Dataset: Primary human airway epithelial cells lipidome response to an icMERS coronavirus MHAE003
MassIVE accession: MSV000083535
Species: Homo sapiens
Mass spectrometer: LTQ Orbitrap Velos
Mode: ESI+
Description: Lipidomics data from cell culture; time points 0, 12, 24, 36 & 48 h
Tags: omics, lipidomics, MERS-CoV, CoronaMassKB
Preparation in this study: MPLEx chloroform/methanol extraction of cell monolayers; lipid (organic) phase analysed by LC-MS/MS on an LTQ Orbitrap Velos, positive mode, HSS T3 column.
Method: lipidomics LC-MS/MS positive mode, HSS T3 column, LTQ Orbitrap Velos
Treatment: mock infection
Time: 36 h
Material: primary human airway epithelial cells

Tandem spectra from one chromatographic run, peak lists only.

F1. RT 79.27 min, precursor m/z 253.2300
138.1236 [39]
139.1434 [23]
140.1549 [13]
153.1403 [22]
154.1174 [24]
178.1367 [16]
180.2160 [50]
181.1949 [100]
193.2024 [7]
195.1342 [13]
196.1772 [64]
211.1642 [16]
235.2483 [88]
236.2173 [41]

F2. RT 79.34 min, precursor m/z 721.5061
95.0856 [4]
96.9248 [2]
109.1010 [4]
125.0007 [3]
149.8449 [2]
179.1490 [2]
184.0733 [100]
185.0761 [8]
352.3888 [3]
384.8433 [3]
450.1586 [2]
611.9227 [2]
637.7958 [3]
702.7772 [5]

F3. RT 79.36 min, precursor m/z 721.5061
184.2156 [30]
465.5130 [14]
574.7690 [14]
595.5724 [19]
597.6969 [22]
636.3548 [14]
637.2805 [14]
649.8129 [15]
661.2001 [25]
661.9630 [16]
663.3191 [33]
702.9286 [54]
703.8687 [100]
704.8151 [32]

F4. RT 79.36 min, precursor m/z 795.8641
118.1225 [4]
132.1384 [14]
184.0737 [2]
352.3957 [2]
646.7244 [2]
664.7325 [100]
678.7485 [13]
795.8705 [2]

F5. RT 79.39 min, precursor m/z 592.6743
591.4684 [1]
591.6635 [100]
591.8620 [1]
591.9035 [1]
591.9494 [1]
591.9899 [1]
592.0364 [1]
592.1666 [1]
592.2988 [1]
592.3876 [1]
592.4733 [1]
592.5148 [1]
592.6745 [99]
592.8649 [1]

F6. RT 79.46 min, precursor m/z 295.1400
138.1348 [7]
140.0857 [13]
178.1421 [7]
180.1335 [34]
181.2032 [27]
182.2126 [9]
195.2169 [15]
196.1791 [22]
235.1709 [17]
237.1531 [13]
238.1913 [100]
252.3083 [8]
277.2006 [67]
278.2652 [37]

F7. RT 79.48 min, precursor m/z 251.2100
98.1299 [5]
124.1159 [14]
139.1674 [12]
153.1741 [13]
154.1427 [100]
154.9951 [5]
179.2198 [20]
191.1788 [16]
193.2311 [6]
194.2135 [36]
195.2473 [3]
209.1708 [8]
233.2048 [41]
234.2464 [17]

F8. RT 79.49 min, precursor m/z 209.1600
112.1143 [2]
125.1453 [2]
149.0358 [72]
151.1546 [8]
152.0906 [16]
153.0756 [4]
163.1651 [3]
165.1912 [2]
166.9934 [40]
173.0717 [3]
181.1069 [3]
182.1013 [2]
191.0025 [100]
191.8983 [11]

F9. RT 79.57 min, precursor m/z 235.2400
98.1355 [3]
118.0868 [100]
132.1178 [5]
136.0480 [2]
138.0575 [14]
152.0820 [1]
153.0765 [4]
165.1686 [2]
175.0760 [5]
178.1169 [15]
192.1251 [2]
193.0126 [11]
217.1121 [7]
218.1504 [3]

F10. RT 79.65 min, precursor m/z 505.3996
283.1308 [7]
417.3710 [8]
445.3853 [28]
446.5289 [11]
447.1754 [22]
448.4390 [14]
449.5112 [7]
459.5403 [9]
461.3043 [11]
463.4330 [8]
469.4350 [10]
487.4449 [100]
488.3906 [27]
497.0586 [25]

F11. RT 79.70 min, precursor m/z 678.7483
323.3698 [7]
354.4171 [7]
618.6482 [3]
620.6527 [3]
660.8698 [100]
661.7087 [39]
662.6963 [2]

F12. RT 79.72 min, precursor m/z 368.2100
86.0944 [2]
132.1279 [100]
251.2065 [2]
283.2236 [2]
286.3071 [1]
308.2635 [4]
309.0907 [1]
310.1738 [3]
323.2841 [2]
326.2947 [1]
333.3115 [2]
349.3553 [3]
350.2718 [21]
351.1700 [6]

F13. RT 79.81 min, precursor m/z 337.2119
179.0950 [12]
205.2642 [7]
237.2946 [7]
238.2606 [18]
239.2510 [8]
251.2974 [6]
252.2740 [8]
253.2432 [8]
277.3070 [27]
279.1768 [19]
295.0641 [15]
301.3519 [15]
319.2717 [100]
320.2675 [21]

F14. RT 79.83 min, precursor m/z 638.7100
283.2700 [9]
582.4920 [5]
619.8586 [100]
620.8521 [70]
621.7149 [11]

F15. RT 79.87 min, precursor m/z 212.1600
113.1485 [27]
114.1485 [18]
126.0237 [60]
138.1460 [17]
139.1541 [57]
140.1321 [96]
152.1003 [52]
154.1552 [100]
156.0644 [7]
168.1562 [9]
170.2178 [47]
180.2215 [18]
193.2377 [6]
195.2281 [24]

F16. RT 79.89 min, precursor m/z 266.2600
140.1651 [18]
151.0841 [12]
152.1383 [19]
154.1455 [26]
166.1580 [45]
167.1693 [62]
169.1966 [10]
180.1933 [100]
194.1723 [65]
206.0934 [11]
208.1248 [11]
209.1741 [62]
248.1603 [17]
249.2187 [12]

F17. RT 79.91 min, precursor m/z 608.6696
296.3808 [21]
352.4711 [26]
590.8286 [100]
591.8080 [45]

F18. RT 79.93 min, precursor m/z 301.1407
187.1909 [8]
211.1776 [11]
229.2203 [9]
230.2010 [9]
240.2034 [49]
241.0936 [23]
244.2523 [20]
245.1576 [9]
257.1696 [15]
259.1774 [13]
273.2597 [13]
282.3462 [26]
283.2601 [100]
284.1655 [33]

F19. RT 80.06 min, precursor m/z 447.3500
85.1008 [22]
99.1203 [16]
141.1113 [76]
149.0379 [7]
235.2295 [7]
287.7509 [3]
289.1359 [100]
307.2618 [39]
362.9341 [3]
387.3707 [3]
389.3166 [5]
419.4058 [3]
429.4043 [26]
431.1662 [21]

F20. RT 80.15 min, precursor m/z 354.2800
103.0630 [100]
118.0987 [31]
175.0981 [62]
267.0725 [1]
294.1761 [3]
295.0816 [2]
296.1536 [2]
335.0542 [1]
336.3116 [11]
337.2553 [34]

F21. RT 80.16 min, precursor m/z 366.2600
101.1341 [13]
109.1013 [20]
154.1199 [100]
170.1162 [14]
183.9158 [13]
218.8010 [14]
254.9179 [14]
270.2852 [13]
320.2935 [16]
338.3410 [15]
348.2146 [17]
348.3259 [15]

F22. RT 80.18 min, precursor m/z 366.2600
154.1381 [16]
221.0405 [9]
240.2780 [15]
282.0265 [13]
294.1855 [18]
306.2014 [30]
307.1418 [19]
308.3185 [30]
309.2124 [21]
320.2294 [11]
321.1611 [9]
325.3098 [8]
348.2842 [100]
349.3095 [48]

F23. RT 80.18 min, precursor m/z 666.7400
311.2947 [1]
352.3936 [17]
353.3970 [23]
354.4000 [5]
356.3889 [2]
357.3916 [2]
647.7262 [15]
648.7291 [7]
666.7402 [100]

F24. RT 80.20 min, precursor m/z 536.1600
149.0447 [37]
167.0552 [15]
221.0841 [10]
223.0633 [9]
281.0510 [52]
299.0614 [100]
320.9194 [9]
344.9761 [12]
359.0282 [15]
415.0360 [51]
417.8564 [23]
451.8622 [7]
476.8697 [57]
503.1074 [12]

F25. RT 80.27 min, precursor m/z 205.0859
91.0802 [4]
112.9799 [2]
123.1292 [4]
128.0481 [4]
147.0163 [15]
149.1538 [100]
162.1272 [7]
163.0695 [91]
164.1339 [28]
170.1861 [5]
177.1771 [37]
187.1374 [36]
188.1914 [21]

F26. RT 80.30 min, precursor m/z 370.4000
133.1148 [2]
250.1840 [3]
251.1269 [2]
273.2542 [3]
285.0386 [8]
309.1709 [2]
310.3270 [6]
312.2202 [6]
328.2703 [4]
329.0246 [8]
334.3911 [3]
335.2592 [3]
352.3944 [100]
353.2333 [21]

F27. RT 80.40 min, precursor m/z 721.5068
146.9812 [3]
184.0731 [100]
185.0759 [7]
283.9152 [3]
356.6802 [2]
378.3347 [3]
469.1983 [5]
477.7040 [2]
629.1882 [3]

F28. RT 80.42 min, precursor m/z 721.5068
184.1522 [23]
537.7225 [18]
575.5982 [14]
595.5501 [30]
596.5220 [13]
597.6542 [19]
605.3398 [14]
636.4722 [21]
661.6481 [37]
662.7220 [18]
663.6440 [16]
702.8459 [36]
703.8177 [100]
704.6556 [32]

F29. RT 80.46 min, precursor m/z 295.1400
140.1677 [16]
180.2051 [31]
181.2275 [26]
183.2205 [11]
195.2012 [11]
196.1779 [31]
197.2081 [7]
220.2793 [9]
235.2163 [8]
237.2197 [15]
238.1975 [100]
259.2178 [7]
277.2182 [73]
278.2183 [40]

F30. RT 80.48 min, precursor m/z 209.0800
112.0443 [3]
124.1559 [3]
135.1169 [3]
149.0296 [88]
151.1412 [10]
152.0917 [26]
163.2109 [3]
165.1611 [4]
167.0418 [39]
167.8495 [4]
181.1703 [2]
189.8871 [4]
191.0762 [100]
192.0964 [9]

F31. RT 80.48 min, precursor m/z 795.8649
118.1226 [3]
132.1382 [17]
184.0733 [2]
352.3934 [15]
646.7231 [6]
664.7318 [100]
678.7470 [5]
795.8667 [2]

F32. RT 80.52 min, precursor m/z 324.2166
118.1519 [13]
225.1295 [8]
226.2223 [7]
239.0492 [9]
252.2730 [18]
262.2321 [7]
264.2469 [100]
266.2800 [20]
267.1829 [14]
279.1874 [24]
288.1847 [13]
305.2864 [14]
306.2619 [67]
307.1847 [12]

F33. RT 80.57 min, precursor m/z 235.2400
118.1456 [100]
132.1396 [6]
136.1458 [5]
138.1451 [14]
153.1461 [7]
165.1662 [2]
175.0974 [5]
178.1882 [15]
179.0874 [2]
192.1482 [2]
193.0419 [11]
207.2125 [1]
217.1750 [10]
218.2438 [3]

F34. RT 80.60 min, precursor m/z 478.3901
337.3439 [18]
393.3413 [19]
394.2506 [20]
418.5059 [23]
419.3486 [9]
420.3138 [49]
433.3768 [24]
434.3792 [10]
436.9468 [16]
443.3410 [13]
459.5070 [28]
460.4479 [100]
461.3587 [72]
469.4936 [12]

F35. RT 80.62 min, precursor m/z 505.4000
417.2466 [13]
420.2645 [8]
421.2187 [7]
445.2707 [24]
446.3397 [11]
447.3812 [44]
448.2872 [7]
459.5051 [10]
461.4911 [9]
463.3501 [16]
469.3769 [17]
487.4319 [100]
488.4633 [26]
497.3031 [14]

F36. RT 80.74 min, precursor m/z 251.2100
98.0584 [5]
124.0934 [12]
138.0900 [6]
139.1131 [14]
153.1741 [7]
154.1172 [100]
179.1302 [21]
180.1024 [9]
191.1126 [15]
193.1729 [7]
194.1641 [27]
215.2125 [4]
233.2007 [27]
234.2390 [21]

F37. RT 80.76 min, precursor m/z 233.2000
137.0607 [6]
149.1129 [5]
151.1372 [5]
173.0298 [100]
174.1187 [12]
175.0905 [14]
176.2043 [47]
187.2292 [10]
189.1446 [11]
190.2197 [12]
205.1646 [14]
214.2188 [5]
215.2036 [62]
217.9604 [35]

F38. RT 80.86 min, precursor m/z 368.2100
132.0974 [100]
283.1682 [1]
306.2867 [1]
308.2008 [3]
309.2376 [4]
310.2104 [2]
326.2871 [3]
327.1324 [1]
332.3535 [1]
333.3374 [1]
340.4021 [2]
349.6562 [2]
350.3185 [10]
351.3152 [7]

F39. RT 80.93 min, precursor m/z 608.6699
296.3934 [20]
352.4600 [26]
590.8186 [100]
591.8079 [44]

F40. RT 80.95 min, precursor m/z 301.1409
183.0640 [7]
231.1342 [7]
240.2608 [33]
241.1997 [38]
245.1515 [11]
255.1013 [12]
256.2487 [7]
257.1440 [22]
258.1832 [7]
259.2082 [21]
259.8486 [9]
265.2270 [9]
282.8909 [100]
284.2262 [21]

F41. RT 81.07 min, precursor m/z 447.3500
85.1063 [14]
99.1279 [12]
141.1053 [66]
149.0150 [5]
235.2255 [5]
289.1690 [100]
307.2633 [28]
361.7335 [3]
387.3813 [5]
389.3506 [8]
419.3082 [3]
429.3987 [23]
430.3495 [11]
431.1464 [14]

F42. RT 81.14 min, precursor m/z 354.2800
103.0697 [100]
118.1100 [36]
119.1150 [1]
163.1514 [1]
175.1160 [59]
192.2271 [1]
294.2013 [3]
295.1887 [1]
296.3170 [1]
312.1893 [1]
336.3448 [10]
337.2667 [34]

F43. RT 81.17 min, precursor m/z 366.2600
115.8684 [18]
154.1205 [100]
156.8994 [19]
268.2994 [38]
281.1151 [27]
325.4050 [22]
348.2165 [32]
350.3979 [19]
359.2537 [25]

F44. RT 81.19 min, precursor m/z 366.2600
154.1676 [18]
281.0538 [9]
284.3410 [8]
294.3310 [10]
306.2223 [35]
307.1593 [10]
308.2976 [14]
309.1980 [14]
310.3820 [11]
320.2646 [12]
321.3282 [13]
324.2027 [14]
348.3684 [100]
349.3469 [48]

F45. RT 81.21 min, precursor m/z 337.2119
149.1432 [4]
179.1650 [11]
251.2767 [5]
253.1040 [11]
263.3251 [7]
264.2212 [5]
265.2179 [8]
277.2700 [31]
279.1764 [21]
281.2750 [6]
291.2455 [8]
295.1583 [10]
319.2672 [100]
320.2231 [29]

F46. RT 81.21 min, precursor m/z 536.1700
149.0450 [40]
167.0556 [16]
221.0843 [8]
223.0636 [9]
281.0512 [52]
299.0619 [100]
320.9196 [13]
344.9763 [13]
359.0288 [17]
415.0367 [54]
417.8573 [37]
451.8627 [10]
476.8704 [77]
503.1083 [9]

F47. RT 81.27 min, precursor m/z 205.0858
109.1415 [8]
121.0364 [3]
135.1234 [5]
147.0353 [11]
148.1020 [7]
149.0446 [100]
159.1916 [7]
162.1669 [7]
163.1597 [53]
164.0222 [20]
164.9587 [3]
177.1635 [4]
187.1247 [42]
188.0544 [8]

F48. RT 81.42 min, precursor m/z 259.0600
129.0374 [9]
162.1131 [100]
185.1549 [54]
198.1630 [42]
199.1422 [52]
200.1633 [19]
202.1542 [16]
203.1522 [9]
217.1228 [23]
229.1084 [22]
231.2098 [20]
240.2529 [12]
241.1399 [72]
242.1428 [31]

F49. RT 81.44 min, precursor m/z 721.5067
109.1015 [4]
124.9978 [3]
146.9820 [5]
176.0994 [3]
178.8888 [3]
184.0732 [100]
185.0766 [9]
223.8706 [3]
337.8283 [3]
434.8696 [3]
469.1915 [3]
482.5721 [3]
595.3417 [3]
631.9189 [3]

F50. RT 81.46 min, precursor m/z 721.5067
184.0069 [52]
580.5182 [24]
595.5090 [52]
597.6664 [22]
601.5222 [15]
636.3015 [32]
661.2653 [71]
662.4591 [39]
663.4475 [34]
664.4366 [21]
685.7234 [19]
702.9093 [56]
703.7452 [100]
704.7393 [55]

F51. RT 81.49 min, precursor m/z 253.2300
138.0739 [44]
139.1587 [20]
140.1222 [14]
153.1232 [22]
154.1743 [21]
178.2001 [13]
180.1705 [43]
181.1590 [100]
195.0782 [12]
196.1306 [69]
196.8894 [6]
211.0280 [13]
235.1657 [80]
236.1660 [41]

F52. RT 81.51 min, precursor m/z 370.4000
133.1668 [4]
197.1807 [2]
227.0954 [4]
284.9170 [11]
296.2615 [2]
310.2747 [14]
311.1541 [5]
312.2396 [5]
313.2272 [2]
328.9195 [17]
334.3462 [4]
352.3836 [100]
353.1984 [37]
362.2362 [5]

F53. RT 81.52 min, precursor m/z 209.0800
113.0989 [3]
123.1464 [3]
135.1696 [3]
149.0164 [82]
151.1487 [13]
152.1084 [28]
153.1861 [4]
163.1641 [5]
166.1201 [4]
167.0443 [52]
168.0418 [4]
181.1937 [4]
191.1042 [100]
192.1594 [8]

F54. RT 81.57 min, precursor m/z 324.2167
239.1318 [13]
264.2207 [91]
265.2782 [11]
268.2322 [11]
278.2841 [15]
279.2653 [49]
280.3090 [10]
282.2515 [29]
288.2597 [9]
290.3281 [9]
292.2652 [8]
296.2554 [12]
306.2668 [100]
307.2030 [33]

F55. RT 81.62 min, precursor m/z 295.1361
141.1725 [5]
180.1642 [22]
181.1678 [18]
182.1672 [11]
183.1014 [5]
195.2448 [12]
196.1500 [29]
235.1278 [8]
237.2390 [9]
238.2490 [100]
239.2212 [7]
259.1969 [4]
277.2434 [58]
278.2964 [43]

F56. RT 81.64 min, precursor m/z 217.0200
98.9749 [1]
111.0440 [1]
112.0761 [1]
114.0912 [1]
155.0703 [7]
156.1021 [1]
157.0966 [1]
157.9347 [5]
158.0127 [2]
158.9474 [8]
173.0808 [4]
175.9854 [1]
199.0987 [1]
217.0181 [100]

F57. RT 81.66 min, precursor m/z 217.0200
114.0574 [5]
115.0993 [5]
129.0533 [5]
133.1531 [8]
143.1541 [7]
155.1746 [14]
157.1386 [100]
158.0302 [49]
173.1590 [24]
174.2263 [9]
175.1791 [19]
176.0276 [19]
199.2072 [30]
200.1722 [13]

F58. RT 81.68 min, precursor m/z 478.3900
361.1037 [22]
393.2708 [34]
417.6538 [17]
418.4913 [51]
419.3736 [24]
420.3388 [47]
421.2969 [17]
433.4462 [77]
436.4602 [21]
437.3459 [16]
442.3036 [29]
459.7972 [33]
461.4067 [100]
462.3818 [23]

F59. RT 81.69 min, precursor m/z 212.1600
112.0913 [9]
113.1550 [30]
126.0619 [46]
136.1275 [4]
140.1636 [75]
152.1915 [71]
153.1907 [63]
154.1632 [96]
155.1605 [100]
155.9504 [5]
168.2153 [10]
169.1718 [6]
170.1488 [43]
194.2203 [76]

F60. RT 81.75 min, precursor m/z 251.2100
133.1202 [5]
134.1327 [5]
137.0610 [3]
138.1010 [7]
153.1304 [8]
154.1334 [100]
154.8746 [4]
179.1512 [16]
180.1152 [12]
191.1898 [20]
194.1919 [28]
209.1626 [5]
233.1635 [42]
234.2216 [21]

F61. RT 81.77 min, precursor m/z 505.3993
281.1985 [9]
358.9423 [7]
417.2845 [8]
420.1519 [8]
444.7825 [7]
445.4733 [17]
446.4025 [12]
447.3457 [32]
448.4987 [11]
463.2725 [14]
469.5638 [9]
487.4635 [100]
488.3839 [21]
496.8184 [11]

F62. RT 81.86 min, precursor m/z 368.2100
86.0857 [3]
132.1150 [100]
267.2715 [1]
283.1920 [1]
308.1768 [5]
309.2016 [2]
310.1722 [3]
311.1520 [1]
322.2446 [1]
333.3897 [2]
340.3562 [2]
349.7285 [3]
350.3651 [13]
351.3438 [6]

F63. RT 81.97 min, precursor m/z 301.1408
162.2097 [11]
183.1053 [20]
189.1801 [13]
198.9383 [17]
217.1575 [14]
226.9428 [13]
240.2393 [74]
241.1426 [55]
243.1600 [12]
244.2363 [60]
245.1653 [39]
255.1202 [17]
283.2830 [100]
284.2792 [28]

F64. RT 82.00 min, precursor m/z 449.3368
290.1532 [18]
291.2306 [10]
349.2779 [9]
364.2535 [10]
365.2447 [8]
376.1728 [7]
389.2890 [22]
391.3313 [17]
392.3898 [9]
405.2643 [10]
407.3609 [13]
413.3516 [16]
431.3820 [100]
432.3557 [45]

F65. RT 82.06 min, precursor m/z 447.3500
123.1164 [9]
149.0231 [100]
195.1956 [6]
235.1427 [8]
238.8092 [6]
247.9315 [6]
299.7903 [6]
319.7432 [6]
319.9403 [6]
339.3300 [6]
361.0225 [12]
429.0995 [8]

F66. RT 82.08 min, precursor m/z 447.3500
85.0641 [23]
99.0902 [17]
141.0944 [63]
149.0266 [4]
235.1371 [8]
289.1166 [100]
307.2177 [40]
361.7926 [5]
387.1342 [7]
389.2724 [7]
429.4843 [30]
430.2688 [10]
431.1979 [16]
438.8577 [4]

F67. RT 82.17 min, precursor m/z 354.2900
103.0492 [100]
118.1024 [35]
175.0687 [65]
267.1446 [1]
294.1902 [2]
296.1372 [1]
312.2162 [1]
319.2332 [1]
335.2639 [1]
336.3141 [10]
337.2392 [37]

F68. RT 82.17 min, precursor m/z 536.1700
149.0448 [39]
167.0553 [16]
221.0843 [9]
223.0634 [10]
281.0510 [52]
299.0616 [100]
320.9193 [10]
344.9760 [15]
359.0280 [18]
415.0361 [56]
417.8568 [23]
451.8628 [6]
476.8698 [56]
503.1059 [9]

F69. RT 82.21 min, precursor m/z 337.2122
109.1435 [7]
151.0082 [4]
179.1195 [10]
205.1251 [4]
275.2572 [4]
277.2401 [28]
279.1894 [9]
280.3501 [7]
281.2388 [4]
293.2423 [6]
295.2367 [10]
301.2890 [12]
319.2324 [100]
320.2515 [13]

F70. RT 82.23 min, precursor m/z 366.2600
154.1845 [27]
281.0768 [15]
294.2594 [7]
296.3128 [7]
306.3023 [13]
307.1568 [8]
308.2177 [16]
309.1712 [11]
321.3125 [12]
324.3703 [13]
330.3022 [10]
331.3943 [8]
348.3025 [100]
349.3461 [34]

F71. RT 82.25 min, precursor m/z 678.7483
184.1236 [3]
450.3139 [3]
593.3974 [8]
617.7332 [3]
618.8076 [8]
619.9386 [7]
620.6155 [6]
621.2924 [3]
633.8999 [3]
642.8395 [3]
643.7057 [5]
660.7911 [67]
661.6049 [100]
662.6214 [21]

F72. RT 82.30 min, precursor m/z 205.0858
58.9692 [2]
93.1070 [3]
121.1447 [5]
123.0976 [7]
137.0973 [3]
146.8755 [10]
148.1374 [24]
149.0456 [100]
159.0897 [4]
162.1664 [10]
163.0518 [55]
163.9199 [23]
177.1808 [4]
188.1482 [35]

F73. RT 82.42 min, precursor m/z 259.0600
156.1651 [8]
162.1014 [100]
185.1636 [28]
199.2037 [39]
200.1856 [16]
201.0938 [9]
202.1559 [35]
216.1406 [10]
217.1021 [26]
229.1285 [34]
231.2660 [15]
240.2656 [25]
241.1341 [86]
242.2401 [24]

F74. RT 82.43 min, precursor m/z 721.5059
158.1060 [2]
184.0731 [100]
185.0763 [9]
214.8905 [2]
222.2450 [2]
256.1987 [2]
256.7690 [2]
426.1499 [2]
469.1927 [3]
525.1521 [2]
532.6458 [3]
595.3328 [4]
619.3531 [2]
623.2681 [2]

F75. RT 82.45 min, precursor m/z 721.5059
184.0202 [48]
580.7968 [16]
595.4769 [33]
597.6669 [23]
636.2654 [23]
637.1053 [23]
661.0447 [22]
663.6368 [30]
665.0096 [17]
679.7072 [18]
685.5643 [18]
702.8235 [46]
703.7904 [100]
704.5457 [32]

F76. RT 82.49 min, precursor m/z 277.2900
132.1066 [45]
146.1363 [100]
151.1682 [2]
180.1437 [5]
203.0834 [5]
217.1458 [6]
219.1125 [5]
220.2452 [7]
221.1060 [3]
231.2891 [3]
235.1833 [5]
249.2568 [6]
259.2253 [17]
260.2320 [7]

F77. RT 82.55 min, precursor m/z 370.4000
132.1287 [5]
194.9883 [6]
227.0209 [9]
285.0791 [11]
285.9664 [5]
310.2089 [14]
311.2171 [5]
312.1852 [9]
313.1409 [3]
324.1196 [5]
329.1034 [13]
334.3381 [6]
352.3991 [100]
353.3539 [18]

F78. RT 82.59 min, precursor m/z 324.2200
118.1322 [10]
210.1827 [11]
238.9069 [18]
252.1545 [10]
263.1517 [9]
264.1889 [100]
265.1471 [19]
266.2269 [35]
279.2239 [52]
280.2322 [9]
282.2455 [20]
296.2440 [9]
306.3061 [74]
307.2120 [49]

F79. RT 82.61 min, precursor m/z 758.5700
184.0546 [100]
281.0247 [49]
282.0684 [6]
341.0524 [7]
355.1055 [7]
429.2172 [24]
503.1700 [47]
504.3672 [5]
617.6887 [7]
673.3175 [8]
699.7285 [10]
700.7614 [10]
740.5493 [31]
741.5940 [12]

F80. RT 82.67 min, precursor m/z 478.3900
97.1009 [3]
102.1277 [11]
109.1016 [3]
137.1324 [3]
167.9929 [6]
263.9014 [5]
304.9037 [15]
322.9146 [38]
354.9984 [3]
360.8387 [32]
418.8570 [8]
419.8525 [100]
437.8618 [3]
460.4174 [3]

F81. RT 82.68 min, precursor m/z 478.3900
337.3642 [19]
393.3002 [14]
394.1797 [19]
418.4372 [22]
419.3319 [11]
420.1890 [31]
421.3849 [19]
433.3696 [32]
435.3060 [13]
436.5197 [10]
437.3142 [14]
459.7248 [31]
460.4641 [100]
461.4116 [66]

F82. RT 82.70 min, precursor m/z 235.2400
118.1452 [100]
138.1521 [18]
138.9478 [1]
153.1150 [5]
165.1674 [1]
174.0995 [1]
175.1705 [4]
176.1295 [1]
177.2175 [1]
178.1941 [14]
192.1711 [1]
193.0904 [12]
217.1801 [9]
218.1737 [3]

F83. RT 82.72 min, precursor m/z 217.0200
127.0928 [6]
155.1747 [32]
156.1195 [18]
157.1738 [100]
158.0697 [24]
173.1219 [27]
175.0896 [19]
175.9812 [21]
181.1164 [9]
185.1021 [6]
189.0634 [17]
198.2384 [11]
199.1541 [65]
200.2355 [17]

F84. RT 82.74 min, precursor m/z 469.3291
213.1235 [9]
329.2953 [15]
383.3212 [14]
384.1284 [15]
385.2760 [22]
409.2122 [52]
410.2289 [16]
411.2832 [17]
425.1616 [9]
427.2527 [12]
433.3289 [9]
450.4596 [10]
451.3973 [100]
452.3896 [55]

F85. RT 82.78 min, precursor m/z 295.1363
137.9569 [8]
140.1591 [17]
180.2126 [15]
181.1603 [27]
182.1834 [9]
196.1889 [40]
220.2634 [14]
235.2184 [8]
237.2154 [11]
238.2250 [100]
249.2354 [6]
253.2066 [6]
277.2167 [52]
278.2180 [40]

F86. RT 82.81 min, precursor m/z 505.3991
281.1776 [8]
283.1090 [10]
365.3202 [6]
420.1907 [11]
421.1808 [7]
445.4162 [15]
446.2892 [10]
447.3156 [19]
448.2445 [11]
463.3053 [9]
487.4054 [100]
488.3195 [21]
497.0261 [14]
497.6882 [7]

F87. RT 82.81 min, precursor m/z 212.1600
97.1311 [7]
100.1295 [20]
126.0652 [39]
127.0603 [10]
136.1643 [6]
139.1815 [39]
152.0836 [50]
153.0765 [58]
154.1602 [100]
155.1967 [73]
166.1911 [8]
170.1387 [34]
194.1999 [52]
195.1768 [15]

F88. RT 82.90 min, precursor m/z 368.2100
86.0729 [2]
115.1418 [1]
132.1247 [100]
158.2009 [1]
283.2751 [1]
305.3529 [2]
308.3595 [4]
310.2224 [2]
318.8605 [1]
322.3872 [1]
324.3922 [1]
349.3835 [3]
350.2664 [15]
351.3161 [7]

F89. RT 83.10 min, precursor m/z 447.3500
101.0080 [6]
106.9087 [8]
120.9455 [7]
149.0233 [100]
168.9918 [8]
185.0172 [7]
235.1419 [8]
306.6840 [6]
343.0156 [7]
429.2654 [8]

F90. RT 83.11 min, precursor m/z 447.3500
85.1178 [16]
99.0520 [10]
141.1081 [66]
148.9765 [9]
235.1941 [6]
289.1129 [100]
307.1546 [34]
361.9933 [5]
387.3239 [6]
389.2637 [7]
405.3545 [3]
429.4165 [22]
430.3614 [7]
431.1322 [25]

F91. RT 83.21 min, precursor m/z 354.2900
103.0677 [100]
118.0828 [38]
175.0858 [59]
294.2228 [3]
296.2236 [2]
310.3286 [1]
335.2956 [1]
336.3488 [15]
337.2278 [33]
